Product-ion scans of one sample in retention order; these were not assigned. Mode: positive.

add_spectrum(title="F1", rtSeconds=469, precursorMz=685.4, peaks={122.9: 28.00, 132.2: 27.20, 138.3: 29.59, 159.0: 43.99, 162.9: 42.41, 165.6: 37.60, 222.9: 31.20, 245.2: 28.81, 298.9: 32.01, 311.2: 25.61, 327.1: 37.60, 330.3: 36.01, 334.2: 26.39, 357.2: 26.39, 379.1: 26.39, 396.3: 34.40, 457.4: 37.60, 471.3: 31.20, 471.3: 28.81, 473.1: 26.39, 541.5: 27.20, 561.9: 36.01, 571.5: 28.00, 599.3: 27.20, 626.8: 31.20, 648.8: 25.61, 653.7: 48.80, 665.4: 33.59, 666.0: 37.60, 668.6: 28.81, 672.1: 44.80, 682.5: 39.21, 683.3: 25.61, 683.4: 31.20, 685.4: 100.00, 685.5: 31.20})

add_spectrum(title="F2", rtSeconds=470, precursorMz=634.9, peaks={87.4: 34.38, 104.6: 27.34, 113.5: 28.91, 118.4: 35.16, 120.1: 35.94, 159.0: 97.66, 161.0: 32.81, 172.5: 25.00, 178.1: 38.28, 191.5: 37.50, 210.1: 31.25, 227.0: 100.00, 227.1: 26.56, 262.9: 33.59, 271.0: 25.78, 274.8: 37.50, 283.3: 27.34, 296.9: 29.69, 298.9: 29.69, 299.1: 28.12, 307.2: 39.06, 344.2: 28.91, 344.9: 36.72, 365.0: 33.59, 378.3: 27.34, 425.2: 26.56, 439.1: 24.22, 444.5: 26.56, 505.3: 35.16, 526.8: 24.22, 527.2: 25.00, 566.4: 36.72, 588.7: 38.28, 598.4: 44.53, 631.4: 24.22, 635.0: 41.41})

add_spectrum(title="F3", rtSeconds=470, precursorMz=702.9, peaks={59.8: 12.81, 78.7: 15.22, 100.6: 15.58, 101.7: 15.22, 133.0: 11.07, 135.0: 15.92, 159.0: 31.49, 173.2: 11.07, 177.1: 16.96, 221.3: 11.07, 226.9: 100.00, 323.3: 15.58, 349.9: 12.46, 371.2: 14.18, 402.8: 12.81, 403.3: 17.99, 419.3: 14.18, 428.3: 15.92, 444.4: 11.77, 454.8: 15.92, 461.8: 14.18, 501.3: 12.11, 519.3: 16.96, 545.3: 14.54, 642.4: 14.54, 661.8: 12.11, 669.4: 17.65, 671.9: 15.22, 673.7: 14.88, 677.9: 20.76, 694.5: 11.77, 699.5: 13.49, 699.5: 11.42, 699.5: 16.61, 700.4: 41.19, 700.5: 11.77})

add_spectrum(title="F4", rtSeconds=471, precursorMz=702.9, peaks={59.7: 16.22, 81.8: 14.34, 86.5: 15.84, 91.0: 16.22, 136.1: 21.51, 147.1: 14.72, 159.0: 100.00, 218.9: 15.84, 224.2: 15.10, 227.0: 50.20, 227.0: 13.96, 229.0: 16.60, 248.0: 23.02, 256.1: 15.84, 263.2: 16.22, 277.3: 17.74, 279.9: 14.34, 294.9: 15.47, 299.1: 15.84, 339.2: 14.34, 347.2: 15.47, 371.2: 13.96, 419.3: 18.49, 438.3: 15.10, 473.3: 15.47, 485.4: 15.10, 525.8: 14.34, 569.4: 17.74, 599.5: 14.34, 633.0: 15.47, 657.1: 15.84, 662.0: 18.49, 669.5: 15.47, 700.5: 18.49, 700.6: 16.60, 701.1: 18.49})

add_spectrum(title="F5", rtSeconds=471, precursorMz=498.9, peaks={159.0: 100.00, 161.0: 43.95, 162.9: 38.45, 184.1: 35.16, 223.7: 34.06, 226.9: 68.12, 230.0: 43.95, 230.9: 38.45, 230.9: 42.85, 238.1: 59.33, 252.9: 48.34, 253.2: 23.07, 271.7: 51.66, 278.1: 49.44, 382.4: 38.45, 383.3: 9.89, 384.4: 35.16, 417.0: 5.49, 453.3: 51.66, 455.4: 25.27, 482.9: 31.86, 485.4: 34.06, 496.3: 46.14})

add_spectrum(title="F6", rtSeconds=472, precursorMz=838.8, peaks={94.5: 26.32, 107.3: 29.61, 113.4: 23.02, 133.1: 26.32, 159.0: 88.13, 173.1: 25.00, 173.1: 24.34, 223.1: 34.86, 227.0: 85.55, 229.0: 23.68, 283.1: 27.64, 294.9: 26.98, 305.2: 26.32, 321.2: 26.98, 327.1: 36.84, 362.9: 100.00, 378.8: 26.32, 405.3: 34.20, 425.1: 23.02, 430.9: 41.46, 430.9: 51.32, 432.9: 29.61, 460.8: 32.23, 505.8: 27.64, 507.9: 30.93, 523.2: 28.96, 551.5: 23.68, 563.3: 23.68, 570.8: 25.66, 607.8: 25.00, 613.6: 36.18, 632.3: 26.98, 668.4: 25.66, 755.6: 24.34, 803.0: 26.98, 838.7: 30.27})

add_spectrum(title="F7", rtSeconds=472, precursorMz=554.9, peaks={149.0: 18.18, 150.0: 20.85, 155.0: 24.06, 181.1: 20.85, 203.1: 15.50, 207.1: 25.13, 214.1: 17.65, 215.9: 22.45, 217.1: 17.65, 224.9: 26.19, 240.9: 20.85, 253.2: 24.60, 255.1: 23.00, 269.3: 14.97, 271.2: 18.71, 279.1: 24.60, 298.9: 19.79, 318.2: 16.04, 330.9: 13.90, 344.8: 24.06, 417.4: 25.13, 499.4: 19.79, 522.2: 26.19, 527.0: 15.50, 550.1: 14.44, 551.5: 19.79, 552.5: 23.53, 552.6: 16.04, 553.3: 29.40, 554.6: 17.11, 554.8: 22.45, 554.9: 100.00, 555.0: 17.11})

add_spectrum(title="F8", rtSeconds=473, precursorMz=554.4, peaks={106.1: 13.75, 133.4: 10.65, 155.1: 15.47, 158.9: 7.56, 175.1: 16.49, 191.0: 13.40, 228.5: 12.72, 267.0: 18.21, 322.9: 6.87, 329.2: 9.62, 331.2: 11.34, 333.2: 8.94, 374.9: 12.03, 388.1: 13.06, 423.8: 13.40, 439.2: 10.65, 457.3: 11.68, 471.1: 9.62, 484.3: 7.21, 487.4: 16.15, 490.3: 12.37, 494.9: 9.62, 532.4: 17.19, 534.5: 17.53, 535.3: 10.65, 551.3: 7.56, 551.5: 21.30, 551.6: 13.75, 551.7: 11.00, 552.3: 8.25, 552.6: 6.87, 554.3: 12.03, 554.4: 100.00})

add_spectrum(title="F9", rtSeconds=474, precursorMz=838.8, peaks={77.8: 11.63, 83.5: 14.40, 91.0: 11.91, 107.0: 11.91, 159.0: 46.83, 177.0: 11.36, 184.9: 12.19, 203.3: 13.57, 227.0: 100.00, 227.9: 14.95, 247.1: 11.36, 294.9: 16.89, 325.3: 11.36, 336.7: 13.02, 344.2: 11.36, 352.9: 11.36, 362.9: 18.55, 371.2: 11.91, 385.2: 14.12, 398.9: 13.85, 425.1: 11.63, 430.9: 14.40, 432.8: 12.19, 438.2: 13.85, 439.2: 13.57, 440.8: 14.69, 480.8: 11.91, 494.8: 11.91, 583.4: 13.29, 605.8: 13.02, 636.8: 12.74, 690.3: 14.69, 728.4: 11.63, 739.0: 13.02, 817.5: 14.95, 822.2: 11.36})

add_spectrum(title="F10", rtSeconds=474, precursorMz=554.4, peaks={97.2: 39.26, 104.1: 30.83, 118.0: 41.11, 120.0: 36.45, 123.1: 38.31, 129.0: 33.64, 140.2: 28.98, 193.1: 37.38, 214.0: 42.07, 216.9: 25.24, 219.8: 38.31, 230.9: 34.57, 234.1: 55.13, 240.9: 28.03, 255.1: 34.57, 267.1: 26.17, 280.9: 51.42, 377.5: 22.42, 384.8: 36.45, 398.9: 38.31, 403.1: 35.52, 403.2: 23.36, 441.0: 22.42, 467.2: 30.83, 485.3: 24.30, 487.3: 42.07, 552.2: 28.98, 552.6: 23.36, 554.0: 22.42, 554.4: 100.00})

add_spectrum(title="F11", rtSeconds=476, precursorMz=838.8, peaks={137.7: 18.84, 227.0: 100.00, 228.0: 16.66, 229.0: 13.05, 277.2: 18.12, 289.2: 14.86, 289.2: 12.68, 294.9: 28.61, 310.1: 19.20, 351.0: 17.40, 362.9: 12.68, 362.9: 54.00, 371.2: 11.96, 373.2: 17.40, 397.2: 13.77, 426.9: 20.29, 430.9: 16.66, 431.9: 15.94, 445.3: 13.05, 450.8: 18.84, 488.8: 11.96, 497.3: 20.29, 502.9: 12.68, 514.8: 12.68, 525.0: 11.96, 536.5: 18.84, 553.8: 15.94, 560.8: 11.96, 630.2: 12.68, 649.1: 11.96, 670.4: 16.31, 741.7: 13.77, 752.7: 12.32, 836.6: 15.58, 837.2: 13.77, 838.8: 13.40})

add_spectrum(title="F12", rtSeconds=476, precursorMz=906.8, peaks={84.9: 16.38, 136.3: 19.32, 136.7: 14.71, 137.1: 20.59, 159.0: 29.42, 191.5: 23.11, 227.0: 100.00, 228.0: 22.27, 230.9: 16.81, 237.1: 16.38, 277.1: 15.12, 294.9: 21.01, 327.0: 18.48, 359.0: 16.81, 362.9: 44.12, 366.9: 18.48, 371.2: 18.91, 423.6: 18.07, 429.3: 20.59, 430.9: 53.76, 431.0: 21.42, 432.8: 14.71, 465.3: 14.71, 499.1: 15.12, 513.7: 22.27, 544.8: 18.91, 550.5: 20.59, 610.4: 19.75, 611.0: 15.12, 614.8: 15.97, 670.8: 15.12, 719.7: 20.17, 747.5: 16.38, 763.9: 16.81, 866.7: 16.38, 902.6: 15.12})

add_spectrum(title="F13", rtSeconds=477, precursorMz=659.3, peaks={111.1: 13.37, 151.1: 11.05, 155.0: 11.57, 162.9: 10.03, 184.1: 13.88, 184.9: 11.05, 186.9: 11.31, 207.5: 11.82, 228.1: 11.31, 232.1: 13.37, 249.1: 11.31, 249.6: 12.08, 263.1: 11.82, 329.9: 14.39, 384.3: 11.05, 391.2: 10.80, 408.4: 10.54, 434.8: 11.05, 480.4: 11.05, 500.2: 11.31, 501.4: 11.31, 524.9: 12.85, 544.5: 15.16, 551.3: 10.03, 571.3: 10.54, 575.7: 14.14, 607.4: 13.11, 623.6: 10.80, 627.6: 12.85, 629.9: 16.71, 640.1: 12.34, 656.6: 11.05, 657.5: 14.14, 659.3: 100.00, 659.5: 14.65, 659.6: 10.28})

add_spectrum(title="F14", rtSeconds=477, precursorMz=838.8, peaks={48.5: 20.67, 97.4: 14.39, 123.1: 22.51, 159.0: 31.74, 201.1: 13.65, 219.4: 18.08, 222.5: 14.03, 227.0: 100.00, 227.0: 16.24, 294.9: 17.35, 300.2: 17.71, 305.1: 14.76, 307.1: 16.98, 357.1: 15.87, 362.9: 40.21, 363.9: 17.35, 369.5: 14.76, 371.2: 17.35, 396.3: 15.50, 414.2: 20.30, 425.0: 13.65, 430.9: 26.56, 437.2: 16.60, 442.8: 14.03, 532.4: 16.98, 545.8: 14.03, 560.4: 15.50, 582.3: 15.50, 587.4: 16.60, 591.5: 14.76, 593.4: 16.60, 627.6: 16.60, 755.5: 14.76, 777.8: 16.98, 782.6: 15.50, 838.8: 17.35})

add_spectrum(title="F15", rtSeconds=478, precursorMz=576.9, peaks={74.1: 27.71, 137.1: 27.71, 140.1: 22.28, 159.0: 25.00, 193.1: 19.57, 227.0: 22.28, 262.9: 24.45, 265.9: 24.45, 274.4: 14.14, 293.2: 21.19, 298.4: 23.91, 306.9: 19.02, 308.9: 16.31, 312.9: 30.98, 320.9: 23.36, 330.9: 16.31, 335.6: 29.35, 351.2: 22.28, 365.2: 17.40, 371.2: 60.89, 372.2: 14.14, 372.9: 21.74, 380.9: 22.28, 418.3: 15.22, 463.3: 19.02, 487.4: 20.10, 499.3: 18.48, 544.5: 19.57, 570.5: 26.10, 573.4: 17.93, 575.4: 17.93, 576.7: 14.67, 576.9: 100.00})

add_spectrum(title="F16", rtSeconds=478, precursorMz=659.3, peaks={90.3: 5.47, 141.1: 4.77, 231.9: 5.12, 252.9: 6.40, 273.2: 4.77, 293.4: 5.00, 309.2: 4.77, 309.4: 4.89, 323.2: 5.12, 337.0: 5.12, 364.8: 5.94, 372.2: 5.94, 372.7: 5.59, 380.9: 5.12, 391.2: 13.62, 392.2: 6.17, 440.2: 5.24, 475.3: 5.94, 487.4: 5.24, 492.3: 5.12, 495.3: 7.22, 495.4: 5.00, 544.2: 5.12, 563.5: 4.89, 564.8: 5.59, 582.3: 5.12, 583.1: 4.89, 587.5: 5.36, 599.5: 5.24, 618.0: 6.52, 627.1: 6.52, 656.4: 5.24, 656.6: 5.36, 657.5: 6.63, 657.6: 6.52, 659.3: 100.00})

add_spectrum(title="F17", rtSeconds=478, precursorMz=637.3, peaks={52.6: 14.25, 125.2: 13.21, 125.6: 12.70, 141.1: 18.40, 141.1: 16.83, 147.1: 13.99, 147.1: 32.37, 148.1: 13.21, 148.1: 14.77, 159.1: 21.24, 160.5: 15.81, 161.1: 25.66, 163.0: 12.95, 189.2: 15.28, 227.0: 34.99, 239.0: 20.98, 261.0: 19.95, 337.0: 100.00, 338.0: 15.54, 370.9: 13.73, 393.1: 40.16, 440.6: 13.48, 470.1: 14.77, 500.8: 16.06, 525.2: 26.17, 526.2: 19.43, 581.2: 89.36, 581.3: 15.03, 582.2: 51.03, 583.2: 13.73, 611.7: 15.03, 612.7: 16.83, 634.9: 15.54, 635.4: 16.32, 637.3: 17.10, 637.3: 18.65})

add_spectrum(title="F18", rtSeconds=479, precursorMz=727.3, peaks={103.5: 11.54, 121.3: 10.95, 135.0: 16.86, 184.9: 10.65, 252.9: 10.36, 253.2: 16.56, 293.4: 12.43, 311.3: 13.32, 317.0: 18.35, 320.9: 12.13, 323.9: 11.24, 371.2: 10.95, 381.2: 13.61, 410.8: 11.24, 434.3: 10.95, 434.9: 11.24, 480.8: 15.38, 490.8: 12.13, 541.8: 10.65, 544.3: 15.38, 549.3: 13.01, 568.8: 11.54, 595.5: 10.95, 659.3: 100.00, 660.3: 32.54, 661.3: 20.72, 661.3: 15.69, 662.3: 13.32, 677.3: 13.90, 685.4: 17.46, 686.4: 17.16, 686.5: 15.69, 687.5: 14.79, 695.0: 11.83, 725.5: 11.24, 727.6: 26.03})

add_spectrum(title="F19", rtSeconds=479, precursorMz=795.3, peaks={53.2: 14.18, 61.8: 12.41, 91.0: 11.35, 93.0: 13.12, 157.0: 14.54, 159.0: 17.72, 227.0: 11.70, 239.1: 14.89, 272.9: 13.12, 302.7: 12.05, 317.2: 11.70, 320.9: 18.80, 338.8: 11.70, 371.2: 11.35, 412.8: 14.54, 430.9: 12.05, 556.4: 17.02, 557.1: 12.77, 561.4: 12.77, 567.3: 13.12, 570.8: 16.66, 588.1: 11.70, 612.3: 12.77, 659.3: 100.00, 660.3: 27.66, 661.3: 11.70, 677.3: 12.77, 686.4: 12.05, 702.7: 12.77, 713.1: 14.54, 713.1: 13.48, 730.6: 11.70, 764.5: 16.66, 793.3: 11.70, 793.5: 12.77, 795.5: 12.05})

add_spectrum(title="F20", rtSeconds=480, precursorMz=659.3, peaks={91.0: 16.05, 128.9: 14.72, 151.2: 21.40, 156.8: 16.39, 159.0: 18.40, 173.1: 16.39, 184.9: 16.72, 184.9: 17.40, 202.9: 19.07, 222.9: 18.73, 225.1: 16.05, 227.0: 28.76, 270.2: 15.05, 284.9: 16.72, 320.9: 16.39, 324.5: 16.39, 347.6: 21.07, 388.8: 19.73, 391.2: 16.72, 392.2: 14.72, 402.9: 16.05, 428.2: 16.05, 439.2: 30.44, 457.2: 14.05, 495.3: 18.05, 516.4: 15.72, 551.4: 14.72, 569.4: 16.39, 572.6: 16.05, 614.7: 14.72, 623.9: 18.73, 639.4: 16.05, 656.4: 17.05, 656.9: 18.05, 659.3: 100.00, 659.6: 25.07})

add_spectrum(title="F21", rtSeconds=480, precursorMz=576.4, peaks={45.3: 17.14, 80.6: 18.86, 151.1: 25.71, 152.9: 21.14, 189.1: 18.29, 194.8: 19.43, 207.1: 18.29, 222.9: 27.42, 233.2: 22.85, 240.9: 22.29, 244.9: 20.57, 260.5: 25.15, 262.9: 20.57, 263.2: 19.43, 295.3: 20.00, 306.9: 20.57, 329.2: 33.72, 349.2: 25.71, 350.9: 18.29, 357.1: 24.57, 371.2: 41.72, 371.5: 25.71, 372.2: 38.87, 372.2: 23.43, 374.3: 25.71, 433.3: 24.00, 437.3: 25.71, 443.8: 21.14, 502.8: 21.14, 507.3: 18.29, 515.4: 19.43, 516.4: 17.71, 517.4: 22.29, 573.5: 21.72, 574.3: 33.72, 576.4: 100.00})

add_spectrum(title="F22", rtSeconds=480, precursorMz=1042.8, peaks={159.0: 37.30, 167.1: 29.10, 227.0: 100.00, 294.9: 32.08, 356.8: 28.37, 362.9: 27.61, 385.2: 28.37, 395.2: 34.33, 421.1: 27.61, 429.2: 29.10, 430.9: 63.43, 435.3: 27.61, 441.3: 28.37, 498.9: 25.37, 525.4: 24.62, 534.1: 25.37, 569.2: 26.12, 573.4: 28.37, 580.3: 37.30, 603.3: 25.37, 613.6: 25.37, 648.4: 29.86, 686.3: 31.35, 686.4: 24.62, 686.7: 26.12, 739.6: 29.10, 765.0: 29.86, 797.8: 32.08, 798.4: 32.08, 804.9: 27.61, 869.2: 25.37, 951.7: 26.12, 953.9: 24.62, 973.4: 37.30, 973.7: 32.84, 977.3: 26.12})

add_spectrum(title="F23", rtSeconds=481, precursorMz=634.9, peaks={53.6: 20.63, 62.4: 23.28, 107.1: 20.63, 135.0: 17.99, 139.0: 18.52, 143.2: 29.64, 159.0: 69.34, 159.0: 27.51, 167.1: 30.15, 177.0: 24.34, 179.1: 26.46, 193.1: 24.34, 197.1: 27.51, 226.1: 18.52, 226.9: 100.00, 228.0: 21.17, 322.9: 21.17, 345.2: 19.58, 357.1: 20.63, 431.2: 25.39, 437.3: 19.58, 482.8: 18.52, 502.9: 26.46, 534.3: 27.51, 537.3: 23.80, 565.1: 19.04, 565.4: 25.39, 570.5: 17.99, 574.5: 17.46, 581.2: 28.05, 582.3: 18.52, 598.9: 23.80, 612.9: 34.40, 631.4: 30.15, 631.5: 19.04, 631.5: 33.86})

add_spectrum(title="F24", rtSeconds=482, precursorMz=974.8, peaks={111.4: 18.40, 133.0: 20.31, 148.9: 16.48, 159.0: 20.31, 173.1: 13.42, 179.1: 14.56, 227.0: 100.00, 228.9: 18.77, 244.9: 14.17, 269.0: 19.92, 294.9: 45.97, 322.1: 15.71, 327.6: 14.94, 333.3: 14.56, 362.9: 51.71, 371.2: 13.42, 417.3: 13.42, 428.3: 13.42, 430.9: 14.94, 434.9: 13.79, 493.8: 15.71, 494.2: 16.48, 498.9: 24.52, 509.3: 13.79, 533.0: 13.79, 533.3: 15.32, 544.8: 16.48, 567.4: 14.56, 598.9: 14.94, 652.4: 16.48, 669.5: 17.24, 674.8: 15.32, 686.7: 16.86, 699.5: 14.56, 702.9: 19.15, 798.7: 20.31})

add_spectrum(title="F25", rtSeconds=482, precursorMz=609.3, peaks={61.1: 46.58, 133.0: 40.92, 133.6: 50.00, 137.1: 48.85, 159.0: 48.85, 184.9: 52.29, 196.0: 45.46, 222.1: 62.50, 223.1: 61.38, 267.0: 43.19, 271.1: 50.00, 272.0: 40.92, 273.1: 53.42, 277.1: 77.29, 277.1: 56.84, 277.2: 92.04, 292.9: 43.19, 332.6: 45.46, 337.2: 44.31, 347.2: 45.46, 371.2: 43.19, 396.2: 62.50, 417.4: 46.58, 420.0: 42.04, 522.8: 52.29, 527.3: 61.38, 539.3: 51.12, 549.4: 42.04, 574.8: 45.46, 575.4: 40.92, 576.4: 100.00, 576.9: 54.54, 577.4: 51.12, 594.3: 60.21, 605.9: 43.19, 607.5: 50.00})

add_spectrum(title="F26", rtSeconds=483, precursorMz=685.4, peaks={48.9: 16.22, 84.2: 19.62, 121.1: 15.84, 159.0: 33.20, 162.9: 16.22, 178.0: 20.37, 181.1: 16.22, 186.1: 18.87, 212.1: 16.98, 227.0: 23.02, 243.1: 20.00, 263.1: 17.36, 282.1: 16.22, 353.3: 17.74, 360.0: 15.47, 370.9: 15.84, 398.9: 19.25, 404.9: 16.60, 440.1: 22.27, 464.6: 15.84, 513.8: 18.49, 514.8: 16.60, 518.8: 19.62, 520.8: 18.49, 555.8: 15.47, 559.0: 20.00, 579.1: 17.36, 583.1: 15.84, 611.4: 17.74, 621.4: 16.98, 622.9: 20.37, 628.5: 17.74, 685.1: 20.75, 685.4: 100.00, 685.5: 22.64, 685.6: 36.23})

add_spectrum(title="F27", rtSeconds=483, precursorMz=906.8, peaks={91.0: 26.32, 126.6: 28.66, 130.8: 24.56, 159.0: 52.64, 159.0: 30.42, 179.0: 23.97, 185.7: 25.73, 227.0: 100.00, 242.9: 33.91, 252.9: 23.97, 257.0: 24.56, 263.1: 22.80, 287.2: 21.64, 305.2: 26.90, 326.1: 26.90, 326.8: 26.90, 351.0: 21.64, 362.9: 73.10, 364.0: 22.80, 401.3: 23.39, 430.9: 25.15, 489.4: 22.80, 496.9: 31.01, 522.4: 20.47, 586.8: 28.08, 654.6: 20.47, 675.8: 22.22, 685.4: 23.97, 694.1: 23.97, 694.8: 20.47, 796.8: 21.06, 839.6: 19.30, 859.5: 19.89, 866.2: 24.56, 874.1: 20.47, 904.1: 23.97})

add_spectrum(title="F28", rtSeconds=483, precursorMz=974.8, peaks={48.6: 16.49, 59.2: 23.66, 128.9: 14.33, 135.0: 17.20, 159.0: 17.57, 187.1: 17.20, 201.0: 13.26, 201.0: 14.33, 208.7: 18.27, 227.0: 100.00, 228.0: 19.36, 244.0: 14.70, 252.0: 16.85, 290.0: 16.85, 294.9: 12.90, 295.9: 12.90, 299.9: 19.71, 307.3: 15.05, 362.9: 17.92, 371.2: 11.83, 405.2: 12.90, 429.4: 12.55, 430.9: 35.13, 430.9: 32.62, 431.9: 13.62, 498.9: 20.79, 518.1: 12.55, 572.8: 13.26, 592.9: 13.26, 629.5: 13.98, 672.9: 16.49, 686.5: 12.90, 768.8: 16.49, 769.7: 16.13, 773.5: 13.62, 872.7: 16.85})

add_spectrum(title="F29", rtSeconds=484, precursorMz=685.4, peaks={72.5: 23.18, 109.6: 26.81, 141.1: 17.72, 159.0: 42.26, 162.9: 28.64, 171.9: 19.09, 210.1: 20.00, 227.0: 25.00, 230.9: 18.18, 235.1: 18.64, 283.3: 20.91, 292.1: 22.28, 305.2: 22.28, 317.1: 20.46, 335.2: 19.09, 345.2: 19.09, 371.2: 24.55, 412.3: 17.72, 421.3: 18.18, 435.9: 23.18, 462.3: 20.00, 475.3: 17.72, 479.3: 20.91, 545.4: 18.64, 547.3: 19.54, 547.3: 22.28, 565.5: 26.81, 603.9: 22.28, 631.6: 20.91, 643.3: 31.81, 659.4: 20.00, 661.5: 20.46, 678.4: 22.73, 678.5: 19.54, 681.5: 17.72, 685.4: 100.00})

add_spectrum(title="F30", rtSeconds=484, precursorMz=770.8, peaks={51.5: 13.49, 79.0: 13.49, 113.6: 16.10, 120.1: 16.48, 159.0: 74.51, 160.6: 16.48, 173.1: 16.86, 227.0: 100.00, 228.0: 22.47, 273.1: 16.48, 277.2: 15.36, 291.4: 13.85, 294.9: 14.98, 312.9: 14.98, 317.1: 17.98, 326.0: 13.49, 362.9: 15.73, 363.9: 19.47, 384.8: 13.49, 389.2: 17.22, 423.3: 14.61, 429.4: 13.85, 430.9: 14.61, 436.3: 14.61, 551.4: 16.10, 565.3: 16.86, 573.4: 14.98, 662.4: 18.35, 673.4: 16.10, 695.6: 18.35, 723.7: 15.73, 746.8: 16.10, 749.6: 17.60, 767.5: 13.49, 767.7: 18.35, 769.1: 19.10})

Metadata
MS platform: maXis
Run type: blank
Dataset: ICBG Stuffs Upload
